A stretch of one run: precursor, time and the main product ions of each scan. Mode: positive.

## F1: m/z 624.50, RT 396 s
#m/z	Intensity
221.0859	18
281.0555	11
295.1062	8
355.0709	63
356.0741	12
357.0737	19
358.0825	8
602.2390	10
603.3580	10
604.3701	16
605.2979	9
608.3134	19
609.3278	9
610.1860	100
610.3144	20
610.9419	8
611.1979	78
611.3231	10
612.1851	43
612.2536	9
612.3259	9
613.1854	16
613.2487	11
614.1801	9
614.3603	16
615.2394	8
615.3374	10
616.2645	11
616.3770	15
617.3849	20
620.3024	8
621.2262	10

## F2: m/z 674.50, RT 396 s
#m/z	Intensity
206.9843	27
221.0816	22
281.0045	22
321.1277	48
341.0152	45
355.0593	43
429.0866	60
430.0803	27
431.0737	19
432.0939	24
640.3646	22
641.3700	25
653.3666	72
654.3376	90
655.2486	55
655.3077	33
655.3605	29
656.3514	31
656.3878	22
657.2419	20
658.3372	42
658.4219	42
659.2449	39
659.3305	31
660.2887	26
661.2537	31
662.3931	22
664.3390	26
665.3876	22
667.2979	41
668.2759	22
669.1999	22
669.3351	100
670.3429	48
671.1984	26
671.3182	50

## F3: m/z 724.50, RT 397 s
#m/z	Intensity
112.8910	14
206.9789	18
223.0851	18
457.2072	19
536.1922	15
543.2855	18
549.2691	22
635.3187	26
657.2890	36
666.5977	20
701.2916	17
703.3104	32
703.7000	21
704.3069	32
704.4480	17
707.1357	21
707.3440	21
707.4415	38
707.8644	17
708.3358	17
710.3690	21
711.4370	65
712.2220	38
713.3795	42
714.3442	19
714.4172	29
716.3297	74
716.8412	32
717.3260	72
718.2422	17
719.3669	100
720.2994	25
720.3916	51
721.4211	25
722.3394	23
722.3974	32

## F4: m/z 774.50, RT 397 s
#m/z	Intensity
208.9870	18
281.0541	34
321.1286	52
323.1336	19
415.0212	21
473.1723	33
503.1025	21
750.4409	66
751.4417	77
752.3755	19
752.4702	37
753.4334	19
754.2089	26
754.4727	19
757.3415	40
758.2184	100
758.3661	26
758.8161	19
759.2193	84
759.3420	40
760.2332	55
760.3192	31
761.2122	50
761.2862	26
762.2148	50
763.3538	24
765.4564	24
766.4126	19
766.4609	24
767.4058	19
768.4097	18
769.2166	41
769.3635	48
770.8604	32
771.3355	42

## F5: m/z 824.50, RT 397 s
#m/z	Intensity
114.8944	36
206.9835	40
355.0722	80
577.1823	34
618.5505	78
656.4927	36
670.4755	36
801.4255	90
802.3508	40
802.7829	40
804.3455	59
805.3417	100
806.3801	40
812.1812	40
812.4388	60
814.9525	40
815.4041	40
815.8317	50
817.4598	40
819.4559	100

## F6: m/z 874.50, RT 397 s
#m/z	Intensity
112.8959	40
206.9809	64
618.4943	25
630.4896	38
685.7885	26
718.3860	27
824.3243	29
842.9006	51
850.4081	22
850.6428	29
851.3862	52
853.4749	22
854.2713	29
854.3995	22
856.3437	77
856.7166	29
857.3553	37
858.4499	100
859.8319	22
860.3481	44
860.9048	22
861.3772	37
861.4134	67
861.5187	44
861.8875	100
862.4122	44
862.6083	22
863.2890	22
863.8202	22
865.3893	45
867.8320	89
868.4294	37
869.3880	34

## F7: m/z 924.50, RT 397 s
#m/z	Intensity
112.8960	18
206.9834	26
281.0166	20
901.0835	22
901.3926	17
902.6551	22
905.2682	22
905.8121	22
906.2542	55
906.7324	16
906.8920	22
907.4067	16
909.2369	16
910.2227	16
910.6914	16
911.7936	16
912.4651	16
914.9060	30
915.4091	91
916.4562	17
917.3928	22
920.4197	17
921.3922	50
922.0144	100
922.4985	22

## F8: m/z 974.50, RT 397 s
#m/z	Intensity
112.8945	50
114.8960	23
206.9832	37
245.0876	13
246.7819	20
283.0097	36
628.4806	54
641.1188	22
824.5757	49
926.1566	52
951.8786	53
952.1768	40
952.9072	53
954.9572	92
955.6206	53
955.9088	26
956.0703	40
956.3978	40
957.1011	40
957.4332	40
958.4035	40
959.5887	100
959.9980	40
960.3807	40
960.5242	100
962.2328	53
964.5121	27
966.7414	27
966.8863	40
967.1934	40
967.3650	27
967.7867	53

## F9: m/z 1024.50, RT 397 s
#m/z	Intensity
112.8927	21
206.9781	21
416.9856	26
953.7748	30
960.9322	30
978.4742	100
992.3898	30
1000.4138	30
1000.7284	40
1001.9152	81
1002.1521	71
1002.6349	51
1003.7845	30
1004.3788	71
1008.0889	41
1008.9006	30
1008.9384	61
1009.4309	41
1009.9606	92
1010.4847	71
1010.9426	41
1012.0295	41
1013.5037	41
1014.7269	51
1015.6088	71
1016.4866	31
1018.4240	31
1019.9271	61
1021.4409	51
1022.2625	41
1022.9172	31

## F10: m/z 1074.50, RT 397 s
#m/z	Intensity
112.8971	5
206.9929	5
951.6333	8
1054.2759	8
1054.4757	5
1054.5261	6
1061.2047	5
1062.5773	9
1063.4656	100
1064.0405	6
1064.3538	5
1064.4553	53
1064.5262	11
1064.7834	5
1065.2570	7
1065.4607	17
1066.4718	10
1067.6986	8
1067.9020	7
1068.0710	12
1068.1088	5
1068.2515	4
1068.2961	4
1068.4766	17
1068.6836	10
1069.0886	10
1072.4502	7

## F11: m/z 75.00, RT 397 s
#m/z	Intensity
50.0183	1
53.0002	12
53.0386	6
55.0190	2
55.0537	8
56.0472	4
57.0582	2
58.0632	3
59.0486	100
60.0477	8
60.0587	3
61.0331	17
65.0356	3
67.0542	2
69.0429	17
70.0613	3
72.0412	3

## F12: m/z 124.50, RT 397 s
#m/z	Intensity
55.0172	6
55.0554	10
56.0502	10
58.0321	6
58.0653	54
59.0505	54
59.0723	26
60.0513	8
65.0388	22
67.0511	14
70.0662	17
72.0818	18
73.0655	21
77.0391	12
79.0553	10
81.0681	9
84.0453	5
85.0627	6
86.0954	10
88.0760	8
91.0551	20
92.0540	6
93.0576	12
99.0827	5
100.0729	7
107.0789	9
108.0820	9
114.0930	38
115.0946	10
117.0666	10
118.0858	100
119.0895	8
120.0835	6
121.0260	28
121.0854	5
122.0942	9

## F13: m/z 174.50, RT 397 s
#m/z	Intensity
55.0532	31
69.0685	29
70.0645	24
72.0796	28
79.0539	24
84.9599	22
89.0560	35
91.0540	37
93.0626	33
95.0821	25
98.0575	46
103.0455	25
105.0671	25
115.0539	35
117.0565	33
118.0635	93
120.0798	31
124.0969	23
128.0460	76
129.0549	24
133.0639	27
135.0436	58
142.0676	29
143.0727	33
144.0818	31
146.0597	70
149.0226	100
151.1136	24
157.0825	27
158.0964	37
161.0983	22
162.1154	41
163.0378	26
163.1189	21
169.0742	26
170.0958	28

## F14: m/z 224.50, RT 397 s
#m/z	Intensity
77.0379	6
79.0534	9
91.0535	11
93.0680	10
103.0525	24
107.0459	7
115.0531	8
117.0616	9
118.0633	24
119.0785	5
120.0798	100
121.0829	16
129.0663	7
130.0644	10
131.0479	10
132.0805	7
133.0867	7
136.0728	7
142.0653	5
143.0698	9
144.0789	11
146.0590	30
147.0661	6
149.0226	16
149.0589	8
159.0647	7
161.1059	19
165.0529	7
166.0844	5
188.0708	35
189.0756	7
190.0776	7
205.1568	15
207.1119	73
208.1160	16
220.1805	6

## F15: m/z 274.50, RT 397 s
#m/z	Intensity
57.0710	3
86.0603	2
87.0455	3
89.0602	76
90.0644	4
103.0397	3
120.0809	3
121.0298	5
133.0871	86
134.0899	6
136.0642	10
149.0250	100
150.0278	12
151.0297	2
151.0962	3
152.1085	9
161.0955	2
170.1212	3
175.1035	2
177.1135	45
178.1156	4
195.1252	15
205.0856	5
206.0912	3
207.1198	3
221.1412	6
237.1614	10
239.1503	18
251.1482	4
255.1705	14
256.1738	3
258.1133	3
261.1253	3
261.1451	5
262.1535	2
265.1689	3

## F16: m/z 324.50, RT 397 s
#m/z	Intensity
87.0438	5
89.0600	34
103.0396	12
131.0703	5
133.0856	35
134.0890	4
147.0672	4
163.0946	4
175.0954	5
177.1129	20
178.1184	4
191.0092	2
191.0909	4
195.1215	4
239.1489	4
251.1485	9
252.1517	2
261.1343	2
265.1295	3
279.1426	5
283.1750	69
284.1792	32
285.1809	9
297.1551	48
298.1593	10
299.1588	2
300.2010	9
301.2074	2
305.1568	79
306.1597	14
307.1654	3
314.1816	8
319.1356	24
320.1409	4
321.1309	100
322.1356	31

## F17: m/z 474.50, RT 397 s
#m/z	Intensity
147.0653	14
207.0321	16
221.0851	27
281.0551	16
295.1053	22
305.1582	14
341.0162	49
342.0179	15
343.0151	14
369.1209	29
370.1243	12
429.0906	50
430.0884	18
431.0870	15
443.2155	28
444.2350	13
445.1219	74
446.1219	33
447.1197	21
451.1479	11
451.2140	61
452.2164	14
453.1678	26
457.1940	11
459.1757	21
460.1769	14
461.2745	31
462.1511	30
463.1496	15
464.1487	16
464.2256	11
465.1942	49
466.1983	10
467.1859	100
468.1925	25
469.1815	19

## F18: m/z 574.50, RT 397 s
#m/z	Intensity
206.9807	8
371.1115	8
416.2036	6
487.2888	11
505.3064	19
506.3092	7
521.3091	6
535.1985	5
543.2587	12
545.2601	6
548.2739	7
550.2956	7
551.2160	10
551.3086	8
554.2982	7
555.2252	10
556.2226	14
556.3321	12
557.2196	18
557.3022	7
558.2648	13
559.2545	60
560.2661	12
560.3242	6
561.2650	100
562.1422	7
562.2731	25
563.2714	23
564.2703	11
564.9307	6
565.2103	7
566.3353	6
569.1964	6
570.3275	7
571.2385	17
572.3462	6

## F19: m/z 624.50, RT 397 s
#m/z	Intensity
207.0310	6
221.0854	12
281.0514	17
282.0544	6
284.0507	6
355.0676	38
356.0666	18
357.0642	14
371.1147	6
524.2588	6
584.2950	6
590.3116	6
599.3700	7
600.3964	10
601.2367	9
601.3610	6
604.3597	9
605.2942	7
606.3493	19
607.1762	8
608.2354	6
609.2772	7
610.1752	87
610.3262	22
611.2001	100
611.2994	10
612.1774	37
612.2387	13
613.1750	33
614.1916	11
614.3743	12
615.3242	9
617.2476	7
617.3865	9
618.3748	10
619.1407	7

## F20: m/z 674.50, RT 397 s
#m/z	Intensity
206.9805	22
221.0848	31
341.0152	42
355.0664	23
357.0954	33
429.0899	38
430.0825	28
527.2740	40
617.3592	26
642.3964	42
651.3303	31
652.3354	35
653.1608	25
653.3474	63
654.3343	100
655.2829	35
656.3611	28
657.2544	36
657.3324	29
658.3226	36
658.4226	24
659.2416	35
659.3102	22
660.3297	27
661.2793	25
661.3418	33
662.3616	46
663.4316	24
665.3258	25
667.2505	32
668.3109	22
669.3505	45
670.3000	25
670.3453	35
671.3318	61
672.3002	47

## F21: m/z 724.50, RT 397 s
#m/z	Intensity
112.8952	36
206.9772	45
281.0034	17
305.1581	39
457.2104	34
634.3258	24
656.3734	32
701.2404	25
701.3942	38
702.3580	44
703.2679	32
703.4490	21
706.3972	19
707.3572	25
709.2804	19
710.3290	59
710.8810	21
710.9913	19
711.4528	51
712.3954	34
713.3335	21
715.2365	34
716.8473	44
717.2727	34
718.3581	28
719.3936	100
720.3953	51
721.3737	32
722.4047	28

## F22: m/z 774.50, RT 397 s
#m/z	Intensity
112.8950	17
305.1596	17
321.1292	77
750.4630	65
751.4230	22
751.4658	54
752.4492	22
754.5037	19
757.3410	49
757.8317	31
758.2278	43
758.3257	19
759.2249	100
759.8702	28
760.3219	22
761.2278	41
761.3268	25
762.2233	19
762.3113	24
763.2224	25
763.3535	30
764.4395	27
765.4660	22
766.4404	83
769.3437	19
769.4992	29
769.8244	29
770.3495	38
770.8545	34
770.8780	25
771.2132	29
771.3573	59
771.8605	32
772.3422	29
774.4993	19

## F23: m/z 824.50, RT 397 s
#m/z	Intensity
112.8958	44
357.0779	44
800.7994	44
802.1988	44
804.6863	44
806.1818	44
806.4545	99
808.1310	44
809.4435	78
810.3588	89
811.6018	44
811.7547	44
812.3449	89
812.8535	67
813.3569	78
814.3174	50
814.3882	44
815.8720	44
816.2835	100
816.3682	100
817.3611	67
818.3466	89
819.7086	78
819.8380	45
820.3597	67
820.4896	67
820.9139	78

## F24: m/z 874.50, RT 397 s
#m/z	Intensity
112.8927	35
420.6628	34
642.4461	41
676.4786	28
702.4343	29
744.4247	30
762.3871	30
764.6816	30
847.6963	32
850.3981	32
850.7994	55
852.6705	32
856.1132	32
856.3446	40
856.8687	32
857.1548	32
857.3883	48
858.3240	36
859.4303	56
859.8301	32
860.2431	36
860.9048	32
861.4957	100
862.6232	56
863.2101	32
865.0575	64
865.5353	60
866.4199	48
867.4217	56
867.8552	32
869.3285	32
870.4240	64
871.3521	60

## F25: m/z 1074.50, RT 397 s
#m/z	Intensity
206.9791	7
876.3002	9
944.4687	13
1010.0483	9
1054.5027	10
1061.0253	9
1062.4656	11
1063.4552	100
1064.2804	10
1064.4618	65
1065.4733	19
1065.5243	6
1066.5029	20
1068.0787	19
1068.2811	11
1068.4694	18
1068.7018	15
1070.2361	13
1072.4965	14
1072.6614	18
1072.8896	8
1074.5095	22

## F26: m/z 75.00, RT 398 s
#m/z	Intensity
51.0227	2
53.0026	6
53.0386	2
55.0526	2
56.0484	2
57.0320	2
58.0310	1
58.0655	6
58.8699	4
59.0504	100
59.3129	2
60.0524	8
60.0632	2
60.0814	2
61.0278	11
62.0196	3
65.0389	2
69.0443	17
72.9385	1
73.0649	3

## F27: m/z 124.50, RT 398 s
#m/z	Intensity
51.0226	8
55.0546	9
58.0296	7
58.0654	67
59.0503	30
59.0716	28
60.0708	7
65.0395	13
67.0548	9
69.0706	12
70.0664	19
72.0814	11
73.0652	27
77.0386	13
78.0419	6
79.0543	8
84.0430	9
84.9589	8
85.0637	6
89.0622	6
91.0546	17
92.0519	12
93.0336	7
94.0628	10
100.0757	8
103.0558	7
104.1074	6
108.0840	7
109.0090	7
109.0708	7
110.0592	6
114.0925	46
118.0866	100
119.0896	17
121.0283	21
122.1004	7

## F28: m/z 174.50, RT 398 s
#m/z	Intensity
55.0529	29
69.0683	28
70.0628	53
72.0799	38
77.0370	23
79.0538	23
84.0798	32
91.0531	28
98.0577	22
105.0702	30
114.0928	23
115.0542	63
116.0603	32
117.0622	38
118.0636	100
119.0658	26
120.0774	52
121.0269	31
123.0860	33
128.0490	60
130.0612	25
133.0623	63
135.0421	87
135.1001	29
142.0627	40
143.0731	42
144.0774	30
146.0589	58
149.0231	92
159.0651	28
162.1113	84
163.0362	48
163.1195	26
169.0759	24
170.0907	45
172.0670	26

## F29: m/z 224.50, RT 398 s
#m/z	Intensity
77.0395	6
79.0558	8
91.0555	7
93.0688	7
103.0552	21
115.0552	7
117.0670	7
118.0649	20
120.0805	100
121.0842	12
129.0637	5
130.0665	6
131.0493	12
136.0764	7
142.0650	5
143.0738	8
144.0795	9
145.1023	5
146.0593	26
147.0665	5
149.0231	15
149.0593	10
159.0652	6
161.1055	21
165.0547	6
166.0862	6
188.0709	38
189.0789	10
205.1577	22
207.1137	77
208.1147	17
215.0959	5
217.1041	4
218.1344	5
219.1729	6
220.1798	7

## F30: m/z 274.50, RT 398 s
#m/z	Intensity
57.0708	4
86.0604	4
86.0979	3
87.0447	6
89.0600	80
90.0622	5
103.0396	5
120.0809	4
121.0266	5
128.0689	4
131.0680	3
133.0859	86
134.0900	9
136.0611	10
149.0229	100
150.0260	11
151.0966	4
152.1071	20
161.0940	4
170.1182	4
175.0969	3
177.1116	49
178.1158	4
195.1208	15
205.0858	6
207.1141	5
221.1382	6
237.1597	13
238.1646	3
239.1492	18
251.1468	7
253.1371	3
255.1706	17
256.1759	3
261.1397	5
265.1613	3

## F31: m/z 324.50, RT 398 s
#m/z	Intensity
59.0488	3
87.0431	5
89.0586	44
90.0624	4
103.0371	17
119.0675	3
131.0673	5
133.0849	33
134.0873	3
147.0612	4
163.0943	4
175.0947	4
177.1106	18
178.1134	3
191.0070	2
191.0920	3
195.1205	4
239.1477	4
251.1474	7
261.1289	3
265.1266	3
279.1443	5
283.1741	60
284.1758	26
285.1779	4
297.1530	40
298.1554	6
299.1613	2
300.2026	6
305.1564	68
306.1607	10
314.1779	5
319.1328	21
320.1316	4
321.1286	100
322.1334	21

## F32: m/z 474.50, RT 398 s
#m/z	Intensity
147.0658	24
206.9803	12
207.0330	18
221.0849	41
281.0525	31
291.1690	12
295.1053	20
305.1626	14
341.0214	68
342.0197	21
343.0167	20
369.1230	27
370.1222	14
371.1306	17
416.2226	14
429.0934	54
430.0932	20
443.2170	17
445.1213	75
446.1252	32
447.1199	22
451.2093	88
452.2167	21
453.1874	17
455.2008	13
459.1729	40
461.2711	24
462.1542	15
462.2036	13
462.2778	12
463.1570	15
464.2263	12
465.1902	44
467.1867	100
468.1917	25
469.1920	27

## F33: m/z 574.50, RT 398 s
#m/z	Intensity
206.9858	7
499.2930	7
503.2763	8
505.3026	26
506.3068	8
543.2749	11
551.2140	10
551.3350	13
552.2145	10
553.2017	17
554.2146	9
555.2073	22
555.2630	8
557.2052	20
557.3082	7
558.2698	18
559.2576	41
559.3182	16
560.2370	11
560.2885	7
561.2714	100
562.1588	10
562.2652	37
563.2808	26
564.2747	10
566.2022	7
566.3131	7
568.1943	8
569.1865	8
569.2325	22
569.3452	8
570.2283	7
571.2004	17
571.2491	18
572.3203	18

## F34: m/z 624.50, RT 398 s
#m/z	Intensity
206.9825	8
221.0846	25
267.0021	16
268.0973	6
281.0539	20
282.0527	7
296.1251	6
355.0682	65
356.0707	25
357.0782	18
400.9911	7
415.0364	9
543.2728	7
602.3477	10
605.2417	8
607.3360	7
608.2498	7
608.3334	12
609.3029	8
610.1752	86
610.3215	14
611.2061	100
611.3292	10
612.1896	61
613.1801	25
613.2357	9
613.3333	10
614.1782	12
614.3552	19
615.2728	10
616.3726	25
617.2408	8
617.3935	27
618.3334	6

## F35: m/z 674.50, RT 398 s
#m/z	Intensity
206.9786	23
221.0865	21
321.1313	34
341.0203	49
356.0665	23
429.0952	100
430.0946	28
527.3090	34
652.3358	46
653.2781	38
653.3290	23
653.3731	40
654.3400	96
655.2723	49
655.3586	59
656.3353	47
656.3848	34
657.2513	53
658.1807	38
658.3287	40
659.2578	19
659.4566	21
660.2936	23
661.2795	43
665.2354	21
665.4012	21
668.3124	28
668.3851	19
669.3100	37
669.3666	24
670.3369	77
671.2125	19
671.3194	24
672.2797	26
672.3371	73
672.4047	21

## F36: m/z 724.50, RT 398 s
#m/z	Intensity
112.8960	39
206.9830	38
236.0117	24
634.3364	28
664.3906	40
684.2960	29
689.2922	23
690.6351	23
701.2565	41
702.3115	87
702.5173	23
702.9366	23
703.2866	90
703.4084	23
705.2749	29
708.3569	35
710.1965	23
710.3621	41
712.3118	62
712.3885	23
714.2982	53
715.2259	44
715.3859	35
716.2158	23
716.3555	100
717.3107	30
717.3867	53
717.8170	24
718.3149	35
719.4167	29

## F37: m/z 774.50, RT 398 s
#m/z	Intensity
112.8991	33
206.9812	25
305.1474	40
321.1356	87
473.1786	45
561.2465	36
750.4531	87
750.8431	30
751.4530	93
753.3334	48
754.4861	39
755.3309	30
756.4957	60
757.3368	36
758.2535	61
759.2190	100
759.2916	66
760.2249	76
761.2209	85
762.2040	66
763.2004	36
763.4099	36
764.4379	54
764.5002	33
765.3855	30
765.4485	39
766.4076	58
767.4521	52
768.4751	30
769.3305	42
769.5059	36
770.3946	30
770.8807	30
771.3905	24
771.6887	24
772.4943	46

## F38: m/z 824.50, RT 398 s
#m/z	Intensity
112.8927	41
206.9789	77
355.0718	44
414.7915	34
612.5160	49
616.5157	33
626.4880	33
780.3513	37
801.3079	47
804.3143	62
804.8153	38
808.8085	100
809.4138	62
811.1842	66
811.4658	38
812.8181	47
813.1241	38
813.7282	38
814.3850	47
815.3347	38
816.1310	38
816.6232	76
819.3185	43
820.3281	48

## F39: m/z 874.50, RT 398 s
#m/z	Intensity
112.8961	19
776.3432	15
822.3072	25
852.0529	14
852.3415	14
853.8924	24
854.4197	27
856.3774	38
856.8533	29
857.2797	14
857.4698	17
859.2260	22
859.4462	33
859.8783	14
859.9860	14
860.8961	19
861.5152	100
861.8838	17
862.5459	21
864.2925	14
864.3690	21
864.9047	14
865.2162	27
866.3839	14
866.8911	14
867.2352	27
867.6159	41
867.8311	21
868.4136	14
869.1711	24
869.4876	14
869.7375	14
872.6302	14

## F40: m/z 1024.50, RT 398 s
#m/z	Intensity
112.8969	21
114.8942	25
876.6063	39
990.5009	42
991.2967	31
1002.1129	31
1002.4428	63
1003.3158	84
1005.3073	63
1006.4539	31
1006.5346	31
1006.7900	42
1007.4667	31
1007.7357	63
1008.2872	21
1008.4666	21
1009.4479	100
1009.9470	52
1010.2523	21
1010.9661	73
1011.5634	21
1012.2911	42
1013.4327	42
1014.7819	21
1016.2895	32
1017.4108	42
1018.6750	42
1018.7897	42
1020.2191	32
1020.5303	21
1021.8029	80
1022.1099	53

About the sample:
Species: Homo sapiens
Instrument: TripleTOF 5600+
Run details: material: serum; clinical group: NASH without carcinoma; method: SWATH positive mode
Title: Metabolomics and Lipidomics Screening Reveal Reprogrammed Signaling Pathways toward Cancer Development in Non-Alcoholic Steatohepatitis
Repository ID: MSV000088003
